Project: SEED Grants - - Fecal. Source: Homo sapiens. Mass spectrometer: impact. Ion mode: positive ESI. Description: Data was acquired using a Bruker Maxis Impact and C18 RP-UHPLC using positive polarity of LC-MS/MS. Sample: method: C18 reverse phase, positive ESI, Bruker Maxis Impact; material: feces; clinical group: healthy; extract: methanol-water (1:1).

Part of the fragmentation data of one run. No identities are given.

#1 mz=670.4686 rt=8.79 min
| m/z | RA |
| ---: | ---: |
| 670.4698 | 1.000 |
| 667.5233 | 0.011 |
| 667.4697 | 0.007 |
| 667.3972 | 0.006 |
| 447.2983 | 0.005 |
| 407.2120 | 0.007 |

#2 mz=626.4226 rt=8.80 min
| m/z | RA |
| ---: | ---: |
| 626.4235 | 1.000 |
| 624.4362 | 0.032 |
| 624.0446 | 0.141 |
| 623.4305 | 0.046 |
| 623.3633 | 0.026 |
| 623.0430 | 0.509 |
| 622.0456 | 0.029 |
| 604.4329 | 0.021 |
| 603.9273 | 0.028 |
| 603.4175 | 0.052 |
| 559.0284 | 0.025 |
| 541.0199 | 0.043 |
| 540.0042 | 0.018 |
| 479.0062 | 0.016 |
| 477.9984 | 0.015 |
| 456.9990 | 0.016 |

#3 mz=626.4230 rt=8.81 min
| m/z | RA |
| ---: | ---: |
| 626.4238 | 1.000 |
| 624.4525 | 0.027 |
| 624.3788 | 0.031 |
| 624.0450 | 0.210 |
| 623.4331 | 0.064 |
| 623.0427 | 0.825 |
| 622.0409 | 0.029 |
| 603.9151 | 0.027 |
| 603.4233 | 0.055 |
| 559.0239 | 0.045 |
| 542.0203 | 0.030 |
| 541.0178 | 0.076 |
| 540.0161 | 0.026 |

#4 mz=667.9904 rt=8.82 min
| m/z | RA |
| ---: | ---: |
| 666.4586 | 0.391 |
| 666.3959 | 0.158 |
| 665.5050 | 1.000 |
| 665.4652 | 0.682 |
| 664.4746 | 0.304 |
| 621.4276 | 0.219 |
| 603.4115 | 0.135 |
| 563.3795 | 0.245 |
| 506.3516 | 0.130 |
| 505.3444 | 0.367 |
| 448.3057 | 0.232 |
| 447.3024 | 0.220 |
| 407.2123 | 0.258 |
| 389.2560 | 0.392 |
| 371.2466 | 0.132 |
| 331.2125 | 0.202 |
| 313.2017 | 0.197 |
| 233.1808 | 0.189 |
| 175.1369 | 0.231 |
| 157.1071 | 0.182 |
| 117.0938 | 0.391 |

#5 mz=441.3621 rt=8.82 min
| m/z | RA |
| ---: | ---: |
| 441.3622 | 1.000 |
| 439.5178 | 0.031 |
| 439.3609 | 0.056 |
| 438.5084 | 0.035 |
| 438.3546 | 0.021 |
| 425.3504 | 0.030 |
| 109.1050 | 0.022 |

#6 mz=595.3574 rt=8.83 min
| m/z | RA |
| ---: | ---: |
| 595.3566 | 0.754 |
| 593.7134 | 0.081 |
| 593.5220 | 0.088 |
| 593.4077 | 0.309 |
| 593.3412 | 1.000 |
| 592.4037 | 0.141 |
| 551.3698 | 0.069 |
| 539.2908 | 0.078 |
| 538.2847 | 0.105 |
| 537.2797 | 0.118 |
| 463.1993 | 0.058 |
| 261.1335 | 0.071 |

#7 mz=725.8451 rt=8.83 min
| m/z | RA |
| ---: | ---: |
| 725.8489 | 1.000 |
| 723.8503 | 0.034 |
| 723.5042 | 0.149 |
| 723.4235 | 0.039 |
| 722.5023 | 0.079 |
| 722.4041 | 0.033 |
| 706.1486 | 0.031 |
| 666.4877 | 0.053 |
| 542.5033 | 0.084 |
| 505.3426 | 0.027 |
| 496.3381 | 0.030 |
| 438.8062 | 0.027 |
| 337.1099 | 0.033 |
| 157.1043 | 0.054 |

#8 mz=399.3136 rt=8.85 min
| m/z | RA |
| ---: | ---: |
| 399.3161 | 1.000 |
| 397.3356 | 0.496 |

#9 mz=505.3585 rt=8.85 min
| m/z | RA |
| ---: | ---: |
| 505.3588 | 1.000 |
| 503.3819 | 0.086 |
| 503.3302 | 0.056 |
| 502.8563 | 0.025 |
| 502.3613 | 0.055 |
| 464.3271 | 0.030 |
| 463.3246 | 0.043 |
| 462.3367 | 0.040 |
| 461.3379 | 0.123 |

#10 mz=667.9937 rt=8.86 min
| m/z | RA |
| ---: | ---: |
| 666.4581 | 0.513 |
| 666.3602 | 0.146 |
| 665.4992 | 1.000 |
| 665.3884 | 0.207 |
| 664.9272 | 0.156 |
| 664.4610 | 0.393 |
| 633.9247 | 0.162 |
| 621.4280 | 0.206 |
| 505.3423 | 0.285 |
| 487.3254 | 0.154 |
| 459.3227 | 0.179 |
| 447.3024 | 0.154 |
| 407.2076 | 0.145 |
| 389.2594 | 0.206 |
| 331.2161 | 0.196 |
| 233.1787 | 0.224 |
| 177.1186 | 0.123 |
| 175.1364 | 0.195 |
| 117.0939 | 0.310 |
| 115.0777 | 0.137 |
| 99.0839 | 0.150 |

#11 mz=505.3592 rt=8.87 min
| m/z | RA |
| ---: | ---: |
| 505.3585 | 1.000 |
| 503.3764 | 0.069 |
| 503.3188 | 0.040 |
| 502.8647 | 0.045 |
| 502.3538 | 0.040 |
| 481.3746 | 0.027 |
| 463.3639 | 0.069 |
| 461.3422 | 0.102 |
| 460.3384 | 0.028 |
| 438.8349 | 0.025 |
| 342.8881 | 0.022 |
| 249.1193 | 0.033 |
| 184.8901 | 0.023 |

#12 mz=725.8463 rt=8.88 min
| m/z | RA |
| ---: | ---: |
| 725.8476 | 1.000 |
| 723.4963 | 0.080 |
| 723.3954 | 0.042 |
| 722.5141 | 0.055 |
| 722.4783 | 0.031 |
| 722.4010 | 0.022 |
| 667.5031 | 0.027 |
| 666.4914 | 0.044 |
| 593.3358 | 0.024 |
| 542.5002 | 0.047 |
| 521.3287 | 0.024 |
| 496.3462 | 0.029 |
| 467.8243 | 0.029 |
| 447.2987 | 0.026 |
| 438.2990 | 0.021 |
| 409.2806 | 0.026 |
| 380.2522 | 0.026 |
| 365.1395 | 0.019 |

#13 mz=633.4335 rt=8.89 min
| m/z | RA |
| ---: | ---: |
| 633.4331 | 1.000 |
| 631.4301 | 0.358 |
| 630.9242 | 0.061 |
| 630.4764 | 0.076 |
| 630.4364 | 0.093 |
| 608.4034 | 0.027 |
| 447.3322 | 0.025 |
| 226.9551 | 0.081 |
| 158.9637 | 0.038 |
| 101.0615 | 0.035 |
| 90.9809 | 0.025 |

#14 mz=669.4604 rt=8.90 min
| m/z | RA |
| ---: | ---: |
| 669.4604 | 1.000 |
| 667.9506 | 0.027 |
| 667.7635 | 0.016 |
| 667.4537 | 0.055 |
| 667.3992 | 0.031 |
| 667.0938 | 0.039 |
| 666.9412 | 0.011 |
| 666.7632 | 0.034 |
| 666.5112 | 0.030 |
| 666.4440 | 0.020 |
| 633.9399 | 0.009 |
| 623.0533 | 0.007 |
| 620.4112 | 0.008 |
| 619.4165 | 0.021 |
| 460.3279 | 0.010 |
| 459.3331 | 0.017 |
| 445.2816 | 0.009 |
| 197.0111 | 0.012 |
| 169.0156 | 0.009 |
| 143.1101 | 0.009 |
| 115.0765 | 0.009 |

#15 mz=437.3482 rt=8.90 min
| m/z | RA |
| ---: | ---: |
| 437.3498 | 1.000 |
| 423.3721 | 0.025 |
| 419.3542 | 0.030 |
| 405.3515 | 0.025 |
| 287.2440 | 0.094 |
| 235.1791 | 0.024 |
| 233.1936 | 0.028 |
| 215.1809 | 0.020 |
| 191.1850 | 0.030 |
| 189.1641 | 0.024 |
| 163.1181 | 0.022 |
| 137.1000 | 0.020 |
| 135.1217 | 0.025 |
| 121.1057 | 0.019 |
| 119.0882 | 0.031 |
| 109.1039 | 0.021 |
| 107.0908 | 0.022 |

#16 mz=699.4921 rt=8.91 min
| m/z | RA |
| ---: | ---: |
| 699.4901 | 1.000 |
| 697.9749 | 0.056 |
| 697.4743 | 0.111 |
| 696.9658 | 0.039 |
| 696.7807 | 0.033 |
| 696.4644 | 0.031 |
| 696.1078 | 0.012 |
| 669.4581 | 0.019 |
| 460.3369 | 0.023 |
| 459.3355 | 0.045 |
| 447.3036 | 0.013 |
| 409.7767 | 0.010 |
| 409.2756 | 0.014 |
| 401.2296 | 0.013 |
| 380.2512 | 0.018 |
| 349.1910 | 0.058 |
| 337.1192 | 0.011 |
| 311.3007 | 0.025 |
| 261.1134 | 0.015 |
| 226.9546 | 0.047 |
| 184.0767 | 0.061 |
| 175.1356 | 0.018 |
| 158.9657 | 0.012 |
| 117.0943 | 0.020 |

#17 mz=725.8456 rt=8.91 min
| m/z | RA |
| ---: | ---: |
| 725.8444 | 1.000 |
| 723.9887 | 0.019 |
| 723.4858 | 0.061 |
| 723.4112 | 0.048 |
| 722.4876 | 0.034 |
| 706.8290 | 0.018 |
| 706.4937 | 0.048 |
| 706.1587 | 0.034 |
| 666.4901 | 0.025 |
| 542.4972 | 0.039 |
| 525.8706 | 0.020 |
| 459.3302 | 0.020 |
| 438.2923 | 0.031 |
| 361.2863 | 0.024 |

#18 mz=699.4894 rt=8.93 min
| m/z | RA |
| ---: | ---: |
| 699.4889 | 1.000 |
| 697.9780 | 0.021 |
| 697.4762 | 0.049 |
| 697.4166 | 0.008 |
| 696.9642 | 0.010 |
| 696.4507 | 0.012 |
| 505.3438 | 0.007 |
| 447.3044 | 0.007 |
| 409.2742 | 0.006 |
| 401.2394 | 0.007 |
| 389.2621 | 0.007 |
| 349.1864 | 0.014 |
| 311.3015 | 0.006 |
| 226.9541 | 0.015 |
| 184.0748 | 0.031 |
| 175.1381 | 0.007 |
| 157.1066 | 0.007 |
| 117.0920 | 0.017 |

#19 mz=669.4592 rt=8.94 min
| m/z | RA |
| ---: | ---: |
| 669.4592 | 1.000 |
| 667.7664 | 0.024 |
| 667.5117 | 0.078 |
| 667.4595 | 0.107 |
| 667.0908 | 0.086 |
| 666.7596 | 0.037 |
| 666.4890 | 0.046 |
| 666.4471 | 0.047 |
| 619.4223 | 0.019 |
| 233.0805 | 0.016 |
| 191.0755 | 0.017 |

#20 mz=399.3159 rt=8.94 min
| m/z | RA |
| ---: | ---: |
| 399.3148 | 1.000 |
| 383.3382 | 0.121 |
| 291.2777 | 0.044 |
| 129.9869 | 0.048 |

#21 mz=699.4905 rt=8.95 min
| m/z | RA |
| ---: | ---: |
| 699.4904 | 1.000 |
| 697.9693 | 0.007 |
| 697.4796 | 0.024 |
| 696.4531 | 0.011 |
| 679.4658 | 0.006 |
| 447.3037 | 0.009 |
| 389.2596 | 0.009 |
| 349.1907 | 0.012 |
| 226.9548 | 0.006 |
| 184.0774 | 0.021 |
| 175.1367 | 0.009 |
| 117.0928 | 0.009 |

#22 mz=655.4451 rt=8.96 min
| m/z | RA |
| ---: | ---: |
| 655.4452 | 1.000 |
| 653.9440 | 0.042 |
| 653.4521 | 0.085 |
| 653.3802 | 0.011 |
| 653.0865 | 0.010 |
| 652.9470 | 0.026 |
| 652.7535 | 0.034 |
| 652.4289 | 0.065 |
| 652.0842 | 0.028 |
| 651.4371 | 0.007 |
| 633.4482 | 0.024 |
| 632.9449 | 0.027 |
| 632.4438 | 0.046 |
| 620.9294 | 0.008 |
| 619.4148 | 0.007 |
| 586.4327 | 0.008 |
| 338.1097 | 0.021 |
| 337.1110 | 0.025 |
| 312.3048 | 0.008 |
| 311.2968 | 0.009 |
| 305.1603 | 0.035 |
| 87.0451 | 0.015 |

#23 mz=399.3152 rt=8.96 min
| m/z | RA |
| ---: | ---: |
| 399.3166 | 1.000 |
| 383.3397 | 0.068 |
| 135.1181 | 0.056 |
| 123.1189 | 0.038 |

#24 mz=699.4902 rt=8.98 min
| m/z | RA |
| ---: | ---: |
| 699.4904 | 1.000 |
| 697.4767 | 0.011 |
| 563.3853 | 0.006 |
| 505.3496 | 0.005 |
| 447.3021 | 0.005 |
| 389.2560 | 0.006 |
| 186.1273 | 0.006 |
| 184.0748 | 0.008 |
| 175.1357 | 0.006 |
| 117.0938 | 0.011 |

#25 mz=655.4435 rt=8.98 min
| m/z | RA |
| ---: | ---: |
| 655.4446 | 1.000 |
| 653.4504 | 0.084 |
| 653.0851 | 0.007 |
| 652.9464 | 0.027 |
| 652.7484 | 0.020 |
| 652.4456 | 0.034 |
| 652.0935 | 0.015 |
| 633.9553 | 0.006 |
| 633.4442 | 0.013 |
| 632.9451 | 0.024 |
| 632.8967 | 0.010 |
| 632.4390 | 0.050 |
| 619.4323 | 0.007 |
| 603.4313 | 0.006 |
| 521.3322 | 0.008 |
| 403.2061 | 0.006 |
| 338.1165 | 0.027 |
| 337.1115 | 0.022 |
| 311.3040 | 0.024 |
| 305.1628 | 0.031 |
| 87.0456 | 0.010 |

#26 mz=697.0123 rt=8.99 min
| m/z | RA |
| ---: | ---: |
| 695.4708 | 0.840 |
| 694.4708 | 1.000 |
| 693.4661 | 0.878 |
| 679.4642 | 0.292 |
| 621.4318 | 0.255 |
| 563.3855 | 0.228 |
| 505.3419 | 0.550 |
| 448.3055 | 0.144 |
| 447.2998 | 0.446 |
| 429.2877 | 0.142 |
| 401.2371 | 0.155 |
| 389.2591 | 0.486 |
| 349.1920 | 0.169 |
| 331.2137 | 0.176 |
| 313.1997 | 0.203 |
| 233.1767 | 0.359 |
| 186.1243 | 0.398 |
| 175.1376 | 0.181 |
| 157.1062 | 0.360 |
| 117.0940 | 0.694 |

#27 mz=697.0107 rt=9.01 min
| m/z | RA |
| ---: | ---: |
| 695.4821 | 0.807 |
| 694.4774 | 0.790 |
| 693.4632 | 1.000 |
| 680.4761 | 0.264 |
| 679.4661 | 0.348 |
| 622.4414 | 0.225 |
| 621.4260 | 0.365 |
| 563.3846 | 0.644 |
| 506.3484 | 0.289 |
| 505.3480 | 0.677 |
| 447.2994 | 0.988 |
| 437.2206 | 0.211 |
| 401.2313 | 0.228 |
| 390.2587 | 0.226 |
| 389.2556 | 0.639 |
| 371.2420 | 0.228 |
| 349.1865 | 0.285 |
| 331.2134 | 0.218 |
| 313.2078 | 0.226 |
| 233.1779 | 0.531 |
| 186.1270 | 0.411 |
| 175.1348 | 0.698 |
| 157.1056 | 0.513 |
| 117.0931 | 0.433 |
| 99.0814 | 0.207 |

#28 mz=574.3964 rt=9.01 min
| m/z | RA |
| ---: | ---: |
| 574.4012 | 0.861 |
| 572.4327 | 0.399 |
| 571.4302 | 1.000 |
| 337.1116 | 0.046 |
| 249.1496 | 0.051 |

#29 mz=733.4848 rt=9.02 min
| m/z | RA |
| ---: | ---: |
| 731.5457 | 0.219 |
| 731.4816 | 0.118 |
| 731.2048 | 0.031 |
| 730.5117 | 0.091 |
| 707.4935 | 0.032 |
| 700.9951 | 0.162 |
| 700.4907 | 0.346 |
| 699.9907 | 0.681 |
| 699.4895 | 1.000 |

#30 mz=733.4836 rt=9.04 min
| m/z | RA |
| ---: | ---: |
| 733.4881 | 0.112 |
| 731.5376 | 0.236 |
| 731.4788 | 0.148 |
| 730.8342 | 0.080 |
| 730.5104 | 0.115 |
| 730.1621 | 0.040 |
| 707.4856 | 0.036 |
| 707.1619 | 0.061 |
| 702.4659 | 0.050 |
| 700.9958 | 0.153 |
| 700.4948 | 0.423 |
| 699.9918 | 0.977 |
| 699.8948 | 0.040 |
| 699.4916 | 1.000 |
| 698.9695 | 0.061 |
| 698.4756 | 0.103 |
| 380.3128 | 0.035 |
| 133.0888 | 0.035 |
